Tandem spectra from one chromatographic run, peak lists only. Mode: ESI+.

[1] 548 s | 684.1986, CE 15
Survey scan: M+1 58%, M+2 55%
dominant [50-100%]: 341.0161; 429.0862
major [15-50%]: 147.0662; 176.8764; 207.0325; 221.0864; 266.9995; 281.0503; 324.9848; 355.0666; 356.0717; 430.0881
minor [4-15%]: 149.0441; 200.7688; 209.0332; 222.0805; 222.0892; 267.9980; 282.0497; 285.0072; 295.1049; 325.9875; 342.0155; 343.0100; 373.9182; 400.9846; 429.1096; 431.0887

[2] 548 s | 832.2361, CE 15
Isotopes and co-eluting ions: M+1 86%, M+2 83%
dominant [50-100%]: 281.0505; 355.0695
major [15-50%]: 147.0666; 221.0841; 266.9999; 282.0533; 341.0174; 356.0702
minor [4-15%]: 149.0452; 207.0350; 222.0845; 265.0179; 283.0474; 326.9638; 326.9703; 327.9659; 342.0186; 357.0615; 357.0743; 400.9814; 415.0332; 429.0880; 430.0931; 832.2447
trace [0-4%]: 268.9959; 282.0459; 358.0646; 394.4735

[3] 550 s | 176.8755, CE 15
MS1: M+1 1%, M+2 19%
dominant [50-100%]: 135.9734; 143.8559; 159.0833; 176.8756
major [15-50%]: 109.8541; 130.8295; 132.0816; 133.0911; 136.1061; 141.8212; 149.9735; 150.0469; 151.1223; 157.1526; 158.9487; 165.1373

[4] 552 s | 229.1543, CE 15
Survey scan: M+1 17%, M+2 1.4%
dominant [50-100%]: 142.0868
major [15-50%]: 100.0208; 125.1498; 130.0195; 165.0688; 168.0987; 186.0515; 194.9556; 210.0967; 212.2398; 229.1510
minor [4-15%]: 100.0257; 114.0909; 127.0301; 127.0346; 139.0309; 159.0902; 186.1082; 188.1019; 189.0533; 214.0784

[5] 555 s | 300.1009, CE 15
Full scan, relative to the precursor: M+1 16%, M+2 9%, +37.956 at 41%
dominant [50-100%]: 107.0611; 126.0249
major [15-50%]: 125.0179; 127.0307; 127.0341; 139.0323; 151.0295; 169.0446; 170.0459; 179.0268; 185.1018; 197.0374; 212.2391; 228.1188
minor [4-15%]: 101.0038; 109.0424; 141.0443; 153.0273; 163.0371; 165.0084; 184.0893; 190.9787; 196.1881; 198.1084; 213.0313; 252.9848; 256.1100; 281.0479

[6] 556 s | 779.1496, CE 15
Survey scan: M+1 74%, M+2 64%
dominant [50-100%]: 779.1508
major [15-50%]: 176.8762
minor [4-15%]: 132.0449; 281.0477; 285.0049; 313.8392; 316.7884; 356.2348; 465.3773; 490.2907; 590.6104; 592.6156; 594.6149; 622.1024; 622.1298; 623.3511; 666.8196; 689.6830; 693.5510; 717.0698; 717.6074; 732.2770; 764.5433; 766.0479
trace [0-4%]: 221.1288; 674.7160; 694.2244; 769.3585

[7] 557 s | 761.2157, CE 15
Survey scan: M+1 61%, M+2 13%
dominant [50-100%]: 147.0658; 281.0479; 282.0500; 282.0571; 283.0482
major [15-50%]: 149.0462; 176.8746; 207.0325; 209.0300; 221.0866; 223.0826; 267.9964; 281.0550; 283.0554; 284.0495; 326.9701; 328.9612; 341.0173; 341.0253; 342.0183; 343.0100; 356.0647; 357.0714; 417.0358; 431.0802; 505.1068; 506.1064; 749.0079

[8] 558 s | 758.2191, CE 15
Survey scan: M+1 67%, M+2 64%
dominant [50-100%]: 281.0512
major [15-50%]: 147.0655; 207.0325; 221.0842; 267.0006; 282.0521; 341.0164; 343.0143; 355.0694; 429.0877
minor [4-15%]: 149.0456; 222.0863; 225.0434; 283.0489; 324.9897; 326.9592; 326.9667; 327.9697; 328.9621; 342.0161; 400.9806; 415.0348; 503.1018; 503.1149; 504.0967; 504.1058; 758.2239
trace [0-4%]: 416.0374

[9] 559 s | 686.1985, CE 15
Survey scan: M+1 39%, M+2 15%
dominant [50-100%]: 184.8473; 207.0319; 266.9993; 341.0168; 343.0135; 430.0910; 431.0870
major [15-50%]: 147.0640; 149.0490; 176.8780; 208.0338; 209.0280; 221.0811; 221.0864; 223.0793; 267.9934; 268.9919; 269.9916; 282.0499; 325.9868; 342.0131; 355.0710; 357.0669; 368.2265; 402.9829; 429.0843; 429.0965; 686.2071

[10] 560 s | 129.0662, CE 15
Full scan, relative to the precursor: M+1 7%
dominant [50-100%]: 100.0402; 105.5056; 129.0678

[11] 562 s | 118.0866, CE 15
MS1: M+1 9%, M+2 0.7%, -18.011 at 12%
dominant [50-100%]: 109.6530

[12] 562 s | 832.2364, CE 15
dominant [50-100%]: 221.0846; 281.0512; 355.0690
major [15-50%]: 147.0661; 207.0310; 266.9984; 282.0529; 341.0172; 356.0689; 832.2364
minor [4-15%]: 222.0840; 267.9985; 268.9963; 283.0508; 324.9828; 326.9659; 341.0252; 342.0185; 356.0757; 357.0706; 400.9832; 401.9784; 415.0361; 416.0388; 417.0308; 429.0881; 430.0895; 503.1076

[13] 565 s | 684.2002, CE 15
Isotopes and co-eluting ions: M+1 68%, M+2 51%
dominant [50-100%]: 341.0184
major [15-50%]: 147.0650; 207.0331; 221.0846; 266.9970; 281.0509; 342.0164; 343.0150; 355.0681; 429.0888; 430.0888; 431.0826
minor [4-15%]: 149.0470; 221.0785; 223.0805; 225.0436; 268.9985; 286.0115; 324.9804; 324.9911; 342.0242; 355.0751; 357.0637; 400.9789; 400.9901; 401.9868; 432.0790; 684.2005

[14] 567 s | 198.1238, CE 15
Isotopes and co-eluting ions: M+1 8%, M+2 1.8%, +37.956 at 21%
dominant [50-100%]: 115.0531; 121.0408; 141.0483; 154.1322; 154.1370; 165.0921
major [15-50%]: 111.0542; 112.0609; 113.1077; 114.1095; 121.0331; 122.0715; 125.0176; 131.0860; 138.9548; 141.0662; 169.0609; 184.0915

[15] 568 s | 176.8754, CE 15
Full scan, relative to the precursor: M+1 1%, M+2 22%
dominant [50-100%]: 132.8392; 165.1406
major [15-50%]: 102.0913; 103.0563; 118.0415; 121.0668; 130.0629; 131.0609; 133.0283; 146.0995; 149.1098; 160.0770; 163.0317; 166.1494

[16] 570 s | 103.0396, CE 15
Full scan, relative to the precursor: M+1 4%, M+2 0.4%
dominant [50-100%]: 100.9495

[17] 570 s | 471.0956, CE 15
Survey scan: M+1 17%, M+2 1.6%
dominant [50-100%]: 471.0995
major [15-50%]: 115.0396; 131.0874; 140.9030; 160.9010; 170.1311; 178.0051; 184.0894; 210.1662; 223.2838; 259.0334; 269.0476; 270.2391; 275.0893; 311.1580; 325.8815; 326.2227; 338.3399; 343.1193; 369.1562; 381.3918; 423.4025; 428.2018; 441.7615; 445.7834; 452.2269; 464.7310; 469.3884

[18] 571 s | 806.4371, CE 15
dominant [50-100%]: 126.0949; 134.1220; 171.1131; 176.8732; 197.1292; 204.1278; 280.0869; 401.2197; 488.0222; 692.3554; 747.9191; 765.2250; 794.1478
major [15-50%]: 199.1343; 278.7160; 287.1335; 408.7073; 510.3814; 525.8906; 597.3110; 600.9073; 608.3751; 653.2551; 660.4067; 665.7531; 788.3364; 790.1108; 806.4401

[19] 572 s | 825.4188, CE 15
dominant [50-100%]: 176.8752; 450.7835; 652.2739
major [15-50%]: 185.0812; 195.9726; 224.1407; 227.9308; 259.1003; 284.2524; 326.1800; 349.9953; 385.1984; 414.7709; 424.8612; 440.7141; 448.3549; 484.7018; 485.2858; 508.7759; 534.1355; 548.2738; 580.2686; 585.2664; 621.5677; 670.0692; 740.8602; 741.3680; 825.4149

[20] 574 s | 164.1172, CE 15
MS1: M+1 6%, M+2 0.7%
dominant [50-100%]: 103.0398; 103.0965; 104.0424
major [15-50%]: 102.0892; 102.0932; 103.0913; 105.0443; 106.8992
minor [4-15%]: 107.0085; 111.1128; 114.0136; 135.9793; 152.0856; 155.9379; 164.1188

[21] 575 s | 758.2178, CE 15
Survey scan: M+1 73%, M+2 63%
dominant [50-100%]: 281.0511; 341.0162
major [15-50%]: 147.0654; 207.0323; 221.0844; 266.9991; 342.0182; 355.0712; 415.0344
minor [4-15%]: 208.0298; 265.0143; 282.0519; 283.0494; 284.0456; 299.0623; 324.9819; 326.9672; 327.9646; 343.0158; 357.0671; 417.0366; 429.0891; 430.0948; 503.1047; 504.1005; 505.1052; 758.2082; 758.2284

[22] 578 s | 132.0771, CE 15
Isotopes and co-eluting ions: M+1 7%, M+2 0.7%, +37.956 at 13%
dominant [50-100%]: 119.0580
major [15-50%]: 101.9375; 105.1364; 107.0489; 113.9179; 115.8751; 116.9042; 117.1077; 119.1493; 122.9393; 123.1023

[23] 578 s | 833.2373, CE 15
dominant [50-100%]: 221.0840; 281.0500; 355.0688
major [15-50%]: 147.0657; 207.0329; 266.9986; 282.0503; 283.0501; 326.9651; 342.0156; 356.0691; 357.0660
minor [4-15%]: 149.0463; 208.0344; 222.0857; 267.9993; 268.9992; 283.0455; 327.9688; 341.0132; 341.0202; 358.0638; 400.9879; 401.9855; 417.0381; 430.0923; 489.0498; 503.1097

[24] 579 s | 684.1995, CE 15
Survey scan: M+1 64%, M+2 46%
dominant [50-100%]: 341.0166
major [15-50%]: 147.0662; 207.0331; 221.0849; 266.9988; 281.0505; 342.0122; 343.0164; 355.0720; 429.0893
minor [4-15%]: 208.0340; 223.0856; 225.0461; 268.0008; 269.0007; 283.0466; 324.9818; 342.0224; 344.0228; 356.0685; 359.0217; 400.9830; 401.9837; 402.9778; 415.0402; 430.0899; 431.0869; 684.2053

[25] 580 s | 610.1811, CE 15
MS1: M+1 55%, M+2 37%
dominant [50-100%]: 221.0819; 266.9985; 281.0500; 355.0694
major [15-50%]: 149.0644; 282.0521; 283.0453; 326.9636; 356.0682; 400.9841
minor [4-15%]: 147.0656; 176.8764; 185.0956; 207.0386; 232.2701; 256.1337; 267.9993; 269.0000; 287.0121; 335.1790; 356.0598; 356.0779; 357.0688; 386.9563; 401.9774; 571.8007; 577.1077; 582.0488

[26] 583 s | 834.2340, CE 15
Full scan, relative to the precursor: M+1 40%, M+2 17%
dominant [50-100%]: 221.0841; 281.0512; 355.0702; 356.0699
major [15-50%]: 147.0661; 207.0321; 266.9973; 282.0517; 283.0489; 299.0601; 326.9647; 341.0160; 343.0107; 357.0688; 416.0344
minor [4-15%]: 207.0272; 208.0338; 222.0796; 222.0873; 223.0848; 268.0002; 268.9948; 288.2131; 324.9865; 358.0654; 401.9850; 431.0872; 834.2439

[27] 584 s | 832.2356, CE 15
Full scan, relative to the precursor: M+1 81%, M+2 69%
dominant [50-100%]: 221.0840; 281.0497; 355.0667; 355.0748
major [15-50%]: 266.9987; 326.9631; 341.0150; 356.0693; 400.9877
minor [4-15%]: 147.0681; 149.0441; 207.0352; 222.0832; 223.0823; 282.0511; 283.0479; 299.0629; 327.9646; 342.0184; 343.0155; 357.0610; 357.0693; 415.0348; 416.0338; 429.0894; 430.0877; 797.8016; 832.2316

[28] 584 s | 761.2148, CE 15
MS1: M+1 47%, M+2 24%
dominant [50-100%]: 281.0513; 282.0517; 283.0487
major [15-50%]: 147.0654; 207.0291; 221.0819; 269.0000; 328.9624; 341.0211; 342.0155; 343.0140; 415.0398; 417.0323
minor [4-15%]: 208.0299; 223.0804; 266.9953; 267.0119; 268.9901; 327.9596; 341.0117; 342.0219; 342.7138; 356.0726; 416.0379; 432.0792; 503.1064; 506.1107; 761.2115

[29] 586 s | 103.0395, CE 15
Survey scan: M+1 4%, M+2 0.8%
dominant [50-100%]: 101.2778

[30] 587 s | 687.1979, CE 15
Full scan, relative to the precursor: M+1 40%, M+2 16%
dominant [50-100%]: 147.0667; 207.0332; 266.9972; 341.0178; 342.0221; 343.0112; 343.0167; 431.0887
major [15-50%]: 148.0682; 208.0345; 209.0303; 221.0803; 222.0835; 268.0009; 281.0485; 283.0436; 324.9856; 326.9840; 344.0128; 344.0224; 345.0106; 356.0716; 361.0257; 423.8778; 430.0858; 431.0787; 520.2861; 531.7772

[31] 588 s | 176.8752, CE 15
dominant [50-100%]: 103.9548; 117.0556; 121.0763; 162.0924; 162.1031
major [15-50%]: 132.0656

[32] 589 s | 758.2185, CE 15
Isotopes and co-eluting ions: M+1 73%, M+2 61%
dominant [50-100%]: 281.0503
major [15-50%]: 147.0659; 207.0322; 221.0859; 282.0518; 341.0161; 342.0178; 355.0710; 429.0882
minor [4-15%]: 148.0673; 149.0458; 208.0347; 266.9937; 267.0035; 283.0506; 324.9879; 326.9657; 415.0340; 416.0358; 503.1093; 504.1102; 758.2195
trace [0-4%]: 222.0872; 283.0439; 299.0614; 299.0674; 356.0680; 431.0871

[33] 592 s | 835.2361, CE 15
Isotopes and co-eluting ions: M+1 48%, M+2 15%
dominant [50-100%]: 221.0847; 222.0846; 281.0510; 355.0684; 356.0697; 357.0654
major [15-50%]: 149.0449; 207.0300; 209.0280; 266.9998; 268.9915; 269.0000; 282.0418; 282.0510; 283.0500; 326.9698; 328.9588; 341.0157; 342.0167; 343.0127; 358.0696; 415.0346; 835.2447
minor [4-15%]: 147.0646; 285.0089; 342.0303; 355.0779; 818.2090

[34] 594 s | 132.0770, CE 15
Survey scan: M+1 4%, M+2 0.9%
dominant [50-100%]: 127.8391; 132.0795
major [15-50%]: 100.9395; 111.1336; 112.8685; 127.9050; 129.8311

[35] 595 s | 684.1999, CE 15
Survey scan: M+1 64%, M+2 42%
dominant [50-100%]: 341.0171; 355.0703; 429.0878
major [15-50%]: 147.0666; 207.0319; 221.0824; 266.9994; 281.0511; 324.9855; 342.0178; 430.0934; 684.2022
minor [4-15%]: 149.0452; 208.0328; 209.0312; 221.0897; 225.0426; 268.0024; 281.0455; 282.0527; 343.0113; 356.0774; 357.0746; 400.9760; 400.9850; 402.9775; 430.0825; 431.0859

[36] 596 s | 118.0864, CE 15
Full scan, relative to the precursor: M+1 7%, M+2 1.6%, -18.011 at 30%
dominant [50-100%]: 113.5010; 118.0888

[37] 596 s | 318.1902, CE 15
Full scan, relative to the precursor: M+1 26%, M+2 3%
dominant [50-100%]: 136.0122; 180.1540; 207.2492; 257.1722; 266.9981; 281.0498
major [15-50%]: 111.0794; 121.0282; 139.0760; 154.0070; 157.0845; 162.0953; 163.0790; 185.0808; 198.1245; 201.1004; 205.1382; 231.1112; 232.0637; 243.0872; 248.9921; 261.2279; 265.0130; 266.9904; 274.1302; 282.0853; 301.1213; 303.2438

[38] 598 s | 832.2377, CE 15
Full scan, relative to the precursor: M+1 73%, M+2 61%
dominant [50-100%]: 281.0508; 355.0698
major [15-50%]: 147.0664; 207.0308; 221.0842; 267.0000; 282.0500; 341.0163; 356.0686
minor [4-15%]: 149.0447; 149.0624; 221.0889; 222.0822; 223.0804; 267.9996; 268.9944; 283.0486; 295.1046; 326.9694; 342.0180; 356.0796; 357.0689; 400.9897; 415.0330; 429.0858; 503.1100; 505.0986; 832.2328

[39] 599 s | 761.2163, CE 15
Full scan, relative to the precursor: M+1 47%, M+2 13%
dominant [50-100%]: 221.0858; 281.0521
major [15-50%]: 147.0647; 149.0459; 282.0503; 283.0444; 283.0512; 284.0466; 328.9579; 341.0170; 342.0159; 343.0132; 357.0657; 761.2113
minor [4-15%]: 147.0699; 207.0320; 208.0320; 222.0878; 222.9830; 223.0823; 285.0401; 323.2116; 358.0680; 417.0307; 431.0783; 431.0857; 432.0879; 506.1057

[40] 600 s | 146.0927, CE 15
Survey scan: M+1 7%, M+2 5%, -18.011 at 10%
dominant [50-100%]: 111.0554; 130.0476; 132.0567; 146.0965

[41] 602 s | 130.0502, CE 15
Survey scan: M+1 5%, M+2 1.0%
dominant [50-100%]: 130.0497
major [15-50%]: 118.8483; 119.0684; 121.8873; 124.8998; 127.8675
minor [4-15%]: 122.1226

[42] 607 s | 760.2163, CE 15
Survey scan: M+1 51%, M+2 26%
dominant [50-100%]: 281.0493; 282.0515; 341.0180
major [15-50%]: 147.0658; 207.0315; 221.0835; 283.0476; 326.9643; 342.0174; 355.0681; 357.0654; 760.2165
minor [4-15%]: 149.0453; 208.0326; 209.0314; 221.0897; 222.0865; 266.9996; 325.9842; 327.9631; 343.0100; 356.0724; 415.0371; 416.0408; 430.0899; 431.0826; 504.1088; 505.1091

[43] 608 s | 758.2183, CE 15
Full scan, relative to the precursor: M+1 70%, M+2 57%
dominant [50-100%]: 281.0501
major [15-50%]: 147.0661; 207.0325; 221.0838; 282.0499; 326.9645; 341.0165
minor [4-15%]: 149.0446; 222.0847; 266.9977; 283.0485; 324.9841; 342.0151; 355.0700; 356.0676; 415.0278; 415.0372; 416.0336; 429.0880; 430.0833; 503.1070; 504.1024; 758.2131
trace [0-4%]: 265.0196; 325.9895; 342.0245; 343.0193; 357.0690

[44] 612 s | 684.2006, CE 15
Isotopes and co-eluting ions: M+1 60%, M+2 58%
dominant [50-100%]: 221.0842; 341.0165; 429.0892
major [15-50%]: 147.0660; 207.0320; 266.9975; 281.0497; 324.9856; 342.0161; 343.0147; 355.0708; 356.0700; 430.0903
minor [4-15%]: 148.0660; 208.0348; 222.0825; 225.0431; 267.9987; 268.9963; 282.0498; 282.0555; 283.0444; 357.0666; 359.0247; 400.9795; 430.0817; 431.0948; 684.1962

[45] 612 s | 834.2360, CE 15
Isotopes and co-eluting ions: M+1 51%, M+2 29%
dominant [50-100%]: 221.0838; 281.0511; 355.0677; 356.0672
major [15-50%]: 147.0627; 147.0684; 148.0681; 149.0457; 207.0330; 222.0793; 266.9980; 267.9991; 282.0482; 283.0494; 326.9646; 341.0147; 342.0143; 356.0766; 357.0674; 415.0399; 834.2304
minor [4-15%]: 208.0320; 222.0863; 343.0108; 358.0706; 401.9856; 402.9835; 429.0863

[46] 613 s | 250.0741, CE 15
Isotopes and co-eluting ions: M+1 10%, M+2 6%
dominant [50-100%]: 111.0668; 117.0578; 120.9806; 130.0768; 138.0146; 146.1032; 147.9674; 161.0978; 162.9698; 184.9424; 192.9846; 194.9720
major [15-50%]: 120.9846; 124.0742; 132.0800; 148.1159; 153.0700; 155.1182; 164.1079; 164.9491; 169.9656; 179.0793; 191.1204; 193.9784; 203.0774; 206.1402; 209.9195; 212.1412

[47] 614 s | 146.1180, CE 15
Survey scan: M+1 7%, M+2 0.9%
dominant [50-100%]: 146.1189
major [15-50%]: 110.0130; 113.8411; 117.9559; 119.9797; 144.0972

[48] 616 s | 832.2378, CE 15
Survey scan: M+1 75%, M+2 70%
dominant [50-100%]: 281.0505; 355.0686
major [15-50%]: 147.0655; 221.0805; 221.0861; 266.9990; 282.0504; 341.0193; 356.0692; 832.2369
minor [4-15%]: 207.0298; 207.0349; 222.0862; 283.0504; 324.9856; 326.9674; 342.0153; 343.0145; 356.0770; 357.0638; 400.9828; 415.0354; 429.0837; 429.0905; 503.1034
trace [0-4%]: 149.0458; 223.0813; 505.1013

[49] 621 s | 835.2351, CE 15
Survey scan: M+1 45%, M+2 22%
dominant [50-100%]: 221.0833; 355.0675; 357.0657
major [15-50%]: 147.0666; 207.0347; 222.0860; 223.0804; 266.9946; 267.0000; 267.9982; 268.9966; 281.0479; 281.0578; 282.0521; 283.0493; 328.9648; 342.0226; 356.0718; 359.0610; 369.9783; 835.2354
minor [4-15%]: 150.0448; 224.0793; 282.0439; 284.0490; 355.0588; 506.1108; 760.9011

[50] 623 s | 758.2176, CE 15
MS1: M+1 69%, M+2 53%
dominant [50-100%]: 281.0503
major [15-50%]: 147.0659; 207.0312; 221.0865; 282.0507; 326.9644; 341.0171; 342.0160; 355.0692; 415.0354; 429.0891
minor [4-15%]: 149.0453; 208.0324; 221.0809; 222.0816; 266.9969; 283.0486; 299.0585; 324.9861; 328.9621; 343.0173; 356.0695; 416.0348; 417.0297; 430.0897; 503.1059; 758.2169
trace [0-4%]: 359.0264

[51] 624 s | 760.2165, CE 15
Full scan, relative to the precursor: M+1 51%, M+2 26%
dominant [50-100%]: 281.0508
major [15-50%]: 147.0674; 207.0335; 221.0829; 266.9981; 282.0516; 283.0472; 341.0136; 341.0215; 342.0173; 343.0114; 355.0669
minor [4-15%]: 147.0627; 148.0698; 208.0323; 222.0856; 324.9850; 326.9656; 327.9696; 328.9640; 356.0737; 357.0704; 415.0356; 429.0883; 430.0803; 505.1064; 506.1057; 760.2233

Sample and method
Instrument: Waters SYNAPT G2-S
